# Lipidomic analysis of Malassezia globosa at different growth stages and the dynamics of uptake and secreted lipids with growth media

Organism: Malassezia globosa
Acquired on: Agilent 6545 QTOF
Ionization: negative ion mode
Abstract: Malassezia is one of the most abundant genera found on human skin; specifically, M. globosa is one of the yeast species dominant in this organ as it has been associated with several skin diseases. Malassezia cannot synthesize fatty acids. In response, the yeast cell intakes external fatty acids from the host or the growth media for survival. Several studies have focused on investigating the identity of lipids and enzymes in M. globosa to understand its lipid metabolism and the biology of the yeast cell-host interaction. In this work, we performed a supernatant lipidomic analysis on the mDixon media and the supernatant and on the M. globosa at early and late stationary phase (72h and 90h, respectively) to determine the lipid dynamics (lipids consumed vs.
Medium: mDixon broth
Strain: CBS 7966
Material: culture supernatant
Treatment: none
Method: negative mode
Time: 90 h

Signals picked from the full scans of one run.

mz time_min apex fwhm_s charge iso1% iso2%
131.014 0.63 3.3e3 3 - - -
146.966 0.64 4.3e3 1 - - -
1353.751 0.68 7.0e3 4 1 72 32
955.971 0.68 3.6e3 6 - - -
1177.645 0.68 1.0e4 3 1 54 24
1221.672 0.68 9.6e3 4 1 64 26
1265.698 0.68 9.0e3 4 1 73 27
1133.619 0.68 7.9e3 4 1 68 24
1089.593 0.68 6.6e3 4 1 56 21
1397.777 0.68 5.8e3 3 1 69 33
1045.566 0.68 4.8e3 4 1 55 23
1441.803 0.68 4.4e3 3 1 82 34
1309.724 0.69 8.7e3 3 1 63 29
807.425 0.69 3.7e3 3 1 44 -
694.897 0.69 3.5e3 4 1 33 31
668.898 0.69 3.2e3 3 1 69 49
288.988 0.69 1.1e4 3 1 23 21
215.005 0.70 9.2e3 3 1 17 10
274.972 0.70 7.7e3 3 1 21 15
334.939 0.70 6.8e3 3 1 32 -
719.372 0.70 4.0e3 4 1 60 18
763.399 0.70 3.6e3 4 1 46 21
348.954 0.70 5.8e3 3 1 28 22
182.979 0.72 8.0e3 3 - - -
259.061 0.72 7.6e3 5 - - -
165.056 0.73 6.1e3 3 - - -
311.170 0.73 5.8e3 3 1 24 -
325.185 0.73 5.7e3 3 1 27 -
339.201 0.73 5.4e3 2 1 25 -
345.098 0.73 3.6e3 2 1 16 -
191.074 0.73 3.5e5 2 1 8 2
190.077 0.73 1.0e5 2 - - -
117.037 0.73 8.1e4 2 1 7 20
405.137 0.73 3.6e4 2 1 15 4
116.040 0.73 2.0e4 2 - - -
404.140 0.73 1.9e4 1 - - -
433.132 0.73 1.6e4 2 1 12 -
315.039 0.73 1.3e4 2 1 15 8
432.135 0.73 8.8e3 2 - - -
131.071 0.73 5.5e3 2 - - -
219.068 0.74 7.6e4 2 1 8 -
189.058 0.74 3.2e4 2 1 9 -
218.072 0.74 1.9e4 2 - - -
265.089 0.74 1.2e4 2 1 16 -
231.068 0.74 1.1e4 1 1 13 -
231.105 0.74 1.0e4 1 - - -
291.107 0.74 7.9e3 1 - - -
188.061 0.74 7.3e3 2 - - -
187.079 0.74 5.7e3 1 1 18 25
217.053 0.74 4.6e3 2 - - -
290.110 0.74 3.9e3 1 - - -
264.093 0.74 3.6e3 2 - - -
246.067 0.74 3.5e3 2 - - -
173.063 0.74 3.2e3 2 - - -
247.063 0.74 1.2e4 2 1 12 -
145.031 0.74 7.5e3 3 - - -
276.051 0.74 5.8e3 2 - - -
146.965 0.75 4.5e3 2 - - -
125.899 0.75 3.4e3 8 - - -
387.078 0.76 3.4e3 2 1 27 43
1177.645 0.77 3.8e3 4 1 66 -
229.021 0.78 5.8e3 4 - - -
1221.672 0.78 4.3e3 4 1 66 34
1309.725 0.78 4.1e3 4 - - -
1133.619 0.78 3.2e3 5 1 68 -
462.287 0.79 3.6e4 3 1 30 -
287.044 0.79 5.0e3 4 - - -
1265.698 0.79 4.6e3 4 1 66 29
125.097 0.79 3.8e3 3 - - -
196.994 0.79 3.7e3 3 - - -
187.098 0.80 9.2e3 3 1 11 -
1353.751 0.80 3.5e3 4 1 67 -
617.044 0.80 3.6e3 2 1 35 77
442.262 0.81 5.2e3 3 1 33 -
514.286 0.81 4.7e3 4 1 27 17
421.039 0.81 8.7e3 5 1 34 63
449.034 0.82 4.7e3 4 1 44 92
374.997 0.82 2.7e4 3 1 27 57
356.982 0.82 2.5e4 4 1 12 88
434.999 0.82 2.0e4 4 1 19 68
112.986 0.82 1.7e4 9 - - -
656.997 0.82 9.1e3 3 1 24 11
360.977 0.82 7.0e3 4 1 14 -
374.001 0.82 6.6e3 3 - - -
559.020 0.82 3.3e3 3 - - -
673.008 0.82 3.2e3 3 1 33 54
653.003 0.83 8.1e4 3 1 34 47
651.005 0.83 5.8e4 3 1 56 -
650.008 0.83 1.4e4 3 - - -
176.036 0.83 7.7e3 3 1 16 -
492.298 0.83 5.0e3 2 1 29 -
665.028 0.83 3.3e3 2 1 46 77
391.010 0.83 3.2e3 3 - - -
321.006 0.84 3.2e5 3 1 14 70
325.000 0.84 3.7e4 3 1 13 3
151.027 0.84 1.9e4 3 - - -
348.999 0.84 1.9e4 5 1 28 48
384.001 0.84 1.7e4 5 - - -
303.003 0.84 8.6e3 3 1 22 14
152.035 0.84 6.2e4 3 1 8 -
257.034 0.84 2.0e4 3 1 13 32
385.999 0.84 1.2e4 4 - - -
121.030 0.84 1.1e4 3 - - -
194.046 0.84 1.1e4 3 1 10 -
201.113 0.84 9.0e3 3 1 18 -
347.002 0.84 8.1e3 4 - - -
163.034 0.84 7.5e3 3 - - -
348.002 0.84 4.7e3 4 - - -
249.052 0.84 3.6e3 3 - - -
794.302 0.84 3.4e3 2 1 45 96
237.052 0.84 3.2e3 3 - - -
464.304 0.85 3.4e5 2 1 31 5
929.612 0.85 5.1e4 2 1 60 18
489.102 0.85 8.9e3 2 1 43 69
786.316 0.85 7.6e3 2 1 49 73
951.594 0.85 5.6e3 2 1 60 24
159.103 0.85 9.5e3 2 1 10 -
213.113 0.85 5.2e3 3 1 17 -
911.602 0.85 5.0e3 4 1 58 -
444.277 0.85 4.0e3 4 - - -
770.314 0.86 3.4e3 4 1 42 68
415.109 0.86 3.2e3 2 1 26 -
451.272 0.86 1.0e4 2 1 32 14
405.266 0.86 9.3e3 2 1 25 -
913.616 0.86 8.4e3 2 1 58 17
394.998 0.86 3.2e3 3 - - -
448.308 0.87 6.5e4 3 1 28 4
362.971 0.87 6.4e3 3 1 25 19
271.156 0.87 3.4e3 2 - - -
215.129 0.89 7.0e3 3 1 15 -
446.293 0.89 1.7e5 3 1 29 -
490.300 0.89 3.2e3 2 - - -
893.592 0.90 1.9e4 2 1 61 -
421.261 0.90 5.7e3 3 1 40 -
509.289 0.90 5.0e3 2 1 31 -
854.581 0.90 5.1e4 2 1 59 20
219.060 0.90 6.7e3 3 1 17 9
312.182 0.90 6.4e3 2 1 23 -
407.284 0.91 4.8e5 3 - - -
227.129 0.91 1.0e4 2 - - -
325.185 0.91 8.2e3 3 1 23 13
339.201 0.91 5.1e3 3 1 24 36
829.548 0.91 4.0e3 2 1 52 -
293.179 0.91 3.2e3 4 1 22 -
300.183 0.91 3.2e3 2 - - -
408.286 0.91 2.3e5 3 1 16 2
815.570 0.91 2.3e5 2 1 51 14
453.287 0.91 1.7e5 3 1 28 5
443.258 0.91 1.6e4 2 - - -
451.289 0.91 9.3e3 3 1 40 -
470.277 0.91 8.5e3 2 1 29 -
311.169 0.91 6.8e3 3 - - -
841.567 0.91 6.3e3 2 1 56 48
837.551 0.91 5.9e3 2 1 64 20
445.257 0.91 5.9e3 3 - - -
444.269 0.91 4.7e3 2 - - -
159.009 0.91 4.2e3 10 - - -
859.577 0.91 3.7e3 2 1 66 30
265.149 0.91 3.5e3 4 1 24 -
733.473 0.91 3.3e3 2 1 52 22
450.291 0.91 3.2e3 3 - - -
521.275 0.92 3.6e3 2 - - -
134.865 0.92 1.0e4 6 - - -
185.119 0.92 6.7e3 3 1 13 -
173.118 0.92 5.9e3 2 - - -
492.298 0.93 2.6e4 2 1 36 9
478.319 0.93 2.0e4 4 1 30 6
329.235 0.94 5.6e4 3 1 21 3
498.291 0.94 1.0e4 3 1 35 -
188.029 0.94 3.9e3 3 - - -
430.298 0.95 1.4e4 2 1 34 5
506.314 0.95 2.1e4 2 1 35 8
229.145 0.95 7.3e3 2 - - -
423.277 0.95 4.6e3 3 1 31 -
491.316 0.96 6.1e3 3 - - -
134.007 0.96 3.7e3 3 - - -
165.979 0.97 4.1e4 3 1 9 10
241.145 0.97 5.7e3 4 - - -
955.629 0.97 5.1e3 2 1 74 -
394.888 0.97 4.7e3 3 1 20 56
511.304 0.97 3.5e4 3 1 30 -
492.316 0.97 1.3e4 3 1 33 33
448.283 0.98 6.3e3 2 - - -
906.612 0.98 4.3e3 2 - - -
536.323 0.98 4.3e3 3 1 32 -
492.334 0.98 3.7e3 2 1 41 -
562.303 0.99 9.1e3 7 - - -
919.604 0.99 8.5e3 5 1 60 -
484.285 0.99 3.6e3 4 1 44 -
895.607 1.00 9.6e3 3 1 58 -
158.012 1.00 4.2e3 9 - - -
405.267 1.01 4.3e5 3 1 35 -
476.303 1.01 3.1e4 2 1 29 -
925.618 1.01 2.5e4 2 1 63 22
441.243 1.01 4.8e3 2 1 31 33
263.877 1.01 3.8e3 3 - - -
451.272 1.01 7.0e4 2 1 27 -
811.539 1.01 5.6e4 2 1 52 16
854.581 1.01 2.5e4 2 1 60 17
508.329 1.01 9.5e3 2 1 28 -
957.643 1.01 5.6e3 2 1 50 26
882.575 1.01 4.9e3 2 1 59 28
452.303 1.02 8.8e3 2 1 31 -
232.044 1.02 6.7e3 2 1 17 -
187.134 1.03 1.6e4 5 1 14 -
435.277 1.03 1.4e4 3 1 28 7
562.319 1.03 5.8e3 2 - - -
588.322 1.03 3.5e3 5 - - -
548.232 1.03 3.4e3 4 - - -
644.436 1.04 5.1e3 3 1 41 15
897.629 1.05 5.0e5 4 - - -
898.630 1.05 4.9e5 3 1 51 11
449.313 1.05 4.8e5 4 1 28 4
448.395 1.05 1.0e5 2 - - -
448.421 1.05 8.5e4 3 - - -
905.610 1.05 2.0e4 3 1 57 20
546.276 1.05 1.4e4 3 1 31 12
546.206 1.05 5.2e3 3 1 35 81
904.612 1.05 5.0e3 4 - - -
774.501 1.05 1.0e4 4 1 51 17
788.517 1.05 6.8e3 6 1 57 20
923.619 1.05 5.1e3 4 1 59 -
760.485 1.06 7.5e3 4 1 49 -
448.315 1.06 5.0e5 5 - - -
564.315 1.06 5.9e3 5 1 44 37
492.315 1.07 1.3e4 5 1 37 -
563.315 1.07 5.4e3 5 - - -
534.307 1.07 3.7e3 4 - - -
562.306 1.07 7.7e3 5 - - -
432.313 1.08 4.3e3 2 1 27 -
134.865 1.09 9.9e3 10 - - -
132.868 1.09 9.3e3 10 - - -
329.235 1.09 5.2e3 5 1 27 -
253.145 1.10 5.1e3 3 1 26 -
518.350 1.10 4.2e3 2 1 35 -
527.324 1.10 1.1e4 3 1 34 8
209.155 1.10 4.5e3 3 - - -
446.292 1.14 3.6e3 6 1 43 -
248.972 1.15 3.2e3 9 - - -
462.324 1.16 4.7e4 3 1 29 6
433.261 1.16 1.7e4 3 1 35 -
119.036 1.17 3.8e3 9 - - -
465.324 1.17 1.6e4 4 1 32 8
136.862 1.17 4.4e3 10 - - -
385.240 1.17 3.8e3 2 1 27 -
435.277 1.18 6.2e4 3 1 29 5
359.282 1.18 3.7e3 3 - - -
481.282 1.19 3.3e4 3 1 27 6
430.298 1.21 3.5e3 4 1 33 -
476.303 1.22 5.0e4 2 1 36 6
437.292 1.22 1.9e4 2 1 28 5
391.287 1.22 1.3e4 2 1 27 -
799.575 1.22 6.7e3 2 1 47 18
539.299 1.22 6.0e3 2 - - -
159.008 1.22 5.5e3 4 - - -
158.012 1.22 3.3e3 5 - - -
873.611 1.23 1.1e4 2 1 62 21
325.186 1.23 8.6e3 6 - - -
311.170 1.23 6.6e3 6 - - -
339.201 1.23 5.0e3 6 - - -
840.570 1.23 4.0e3 5 - - -
838.582 1.23 3.4e3 6 1 62 -
567.283 1.23 3.2e3 5 1 53 -
837.551 1.24 1.0e4 5 - - -
1231.844 1.24 5.1e3 4 1 78 35
719.459 1.24 4.1e3 5 1 50 -
841.567 1.24 1.5e4 5 1 55 67
930.632 1.24 3.9e3 2 1 54 20
505.252 1.24 3.4e3 3 - - -
816.579 1.25 5.0e5 4 1 73 15
453.289 1.25 4.5e5 5 1 39 7
408.286 1.25 4.5e5 5 1 21 3
815.687 1.25 1.0e5 2 - - -
407.414 1.25 3.6e4 3 - - -
505.180 1.25 3.3e3 3 1 28 85
443.259 1.25 1.0e5 3 1 25 30
407.364 1.25 8.2e4 3 - - -
815.718 1.25 7.7e4 3 - - -
407.390 1.25 7.2e4 4 - - -
470.277 1.25 5.2e4 3 1 27 -
859.577 1.25 1.0e4 4 1 52 18
838.555 1.25 5.7e3 5 - - -
701.466 1.25 5.4e3 3 1 47 18
815.580 1.26 5.0e5 4 - - -
462.324 1.26 1.2e4 3 1 34 8
293.178 1.26 7.2e3 4 1 20 -
451.289 1.27 7.3e3 7 1 38 -
521.276 1.27 4.7e3 5 - - -
733.474 1.27 4.3e3 5 1 53 -
407.288 1.27 5.0e5 6 - - -
884.592 1.28 1.3e5 2 1 55 16
512.280 1.28 7.4e3 2 1 29 51
497.294 1.28 3.4e3 6 1 43 21
477.347 1.28 3.2e3 3 - - -
476.304 1.28 2.5e5 2 1 30 5
539.299 1.28 2.3e4 2 1 31 9
953.613 1.29 4.9e4 2 1 55 21
430.297 1.29 5.6e3 3 1 31 -
590.298 1.29 5.1e3 3 - - -
906.573 1.29 4.0e3 3 1 54 -
802.495 1.29 3.7e3 3 - - -
159.008 1.31 5.9e3 4 - - -
476.339 1.36 3.8e3 2 1 46 -
490.319 1.36 1.2e4 3 1 39 -
923.638 1.37 3.3e3 2 1 82 34
432.314 1.37 3.1e5 3 1 29 5
865.634 1.37 4.0e4 2 1 65 18
476.320 1.37 8.0e3 3 1 43 17
546.307 1.37 6.9e3 3 1 40 -
389.271 1.37 4.5e3 3 1 32 -
520.328 1.37 3.5e3 4 1 44 32
887.615 1.37 3.2e3 2 1 77 36
435.277 1.38 1.1e4 4 1 28 -
495.309 1.38 1.3e4 3 1 29 6
437.292 1.39 9.8e3 3 1 30 -
479.339 1.40 3.8e3 4 1 30 9
492.335 1.40 6.8e3 3 1 34 -
391.287 1.41 4.7e4 4 1 27 5
248.972 1.42 3.5e3 45 - - -
1033.988 1.44 8.5e4 25 - - -
436.308 1.46 4.3e3 3 1 29 10
389.271 1.46 3.6e3 3 - - -
249.150 1.47 4.6e3 3 1 19 -
215.166 1.48 5.9e3 3 1 16 -
549.270 1.53 4.9e3 4 - - -
333.208 1.53 4.5e3 3 1 26 -
435.278 1.55 3.7e5 3 1 31 5
265.149 1.55 1.8e5 2 1 14 5
871.560 1.55 9.6e4 2 1 54 18
481.282 1.55 5.3e4 3 1 31 5
492.334 1.55 5.0e4 2 1 29 6
277.145 1.55 4.1e4 3 1 19 3
701.433 1.55 3.8e4 2 1 46 12
758.490 1.55 2.0e4 2 1 47 19
313.239 1.55 9.3e3 3 1 29 -
928.617 1.55 7.6e3 2 1 62 20
479.284 1.55 6.0e3 3 1 29 -
325.185 1.55 5.4e3 4 1 25 -
311.169 1.55 4.4e3 3 1 20 -
287.223 1.55 3.3e3 3 - - -
471.253 1.55 1.3e4 3 1 29 34
713.429 1.55 9.4e3 3 1 50 13
893.540 1.55 5.4e3 3 1 64 21
311.223 1.55 3.6e3 3 1 26 -
339.201 1.55 3.3e3 3 1 25 -
498.272 1.56 8.7e3 3 1 34 -
112.986 1.57 9.7e3 11 - - -
449.329 1.67 3.7e3 3 1 40 -
511.330 1.67 3.8e3 3 1 38 -
508.329 1.73 4.1e3 3 1 34 -
123.902 1.74 3.4e3 37 - - -
389.271 1.76 2.2e4 4 1 28 4
451.308 1.79 1.1e4 3 1 30 5
325.185 1.86 6.3e3 3 1 23 -
435.293 1.86 4.7e3 4 - - -
805.561 1.86 3.4e3 3 1 49 -
437.293 1.87 2.0e5 3 1 26 5
391.287 1.87 1.1e5 3 1 25 4
783.580 1.87 3.3e4 2 1 54 15
311.170 1.87 6.6e3 3 1 21 -
339.201 1.87 4.8e3 2 1 24 -
427.263 1.87 3.5e3 3 1 28 43
465.287 1.89 6.6e3 3 1 36 11
419.282 1.90 5.7e3 3 1 30 -
447.313 1.91 3.8e3 5 1 45 -
309.175 2.00 9.7e4 2 1 15 -
313.239 2.01 1.0e4 3 1 21 -
852.570 2.01 3.2e3 3 1 67 -
312.173 2.02 6.4e3 5 - - -
463.288 2.02 4.9e3 5 - - -
1183.860 2.02 1.5e4 3 1 73 37
827.588 2.02 1.0e4 4 1 58 20
551.287 2.02 6.7e3 4 - - -
436.297 2.02 5.8e3 5 - - -
821.536 2.02 4.1e3 4 1 49 -
505.299 2.02 3.7e3 3 - - -
784.587 2.03 4.9e5 4 1 50 9
437.293 2.03 3.2e5 4 1 30 6
391.368 2.03 8.7e4 2 - - -
391.393 2.03 7.5e4 3 - - -
427.263 2.03 6.9e4 4 1 28 33
579.299 2.03 6.9e3 4 1 32 23
479.301 2.03 3.5e3 8 - - -
1182.862 2.03 3.3e3 4 - - -
718.482 2.03 3.2e3 5 1 43 -
392.291 2.03 4.4e5 5 1 21 2
809.578 2.03 4.7e4 4 1 53 23
454.282 2.03 1.5e4 4 1 26 -
808.579 2.03 1.1e4 4 - - -
481.299 2.03 5.7e3 6 1 37 12
578.301 2.03 5.4e3 4 - - -
489.184 2.03 3.4e3 3 1 34 70
783.587 2.04 5.0e5 4 - - -
391.293 2.04 5.0e5 5 - - -
805.562 2.04 1.5e4 4 1 48 -
813.590 2.04 9.6e3 3 1 60 17
507.295 2.04 4.2e3 5 - - -
505.280 2.04 3.4e3 6 - - -
339.201 2.05 2.2e4 5 1 23 7
435.294 2.05 1.9e4 5 - - -
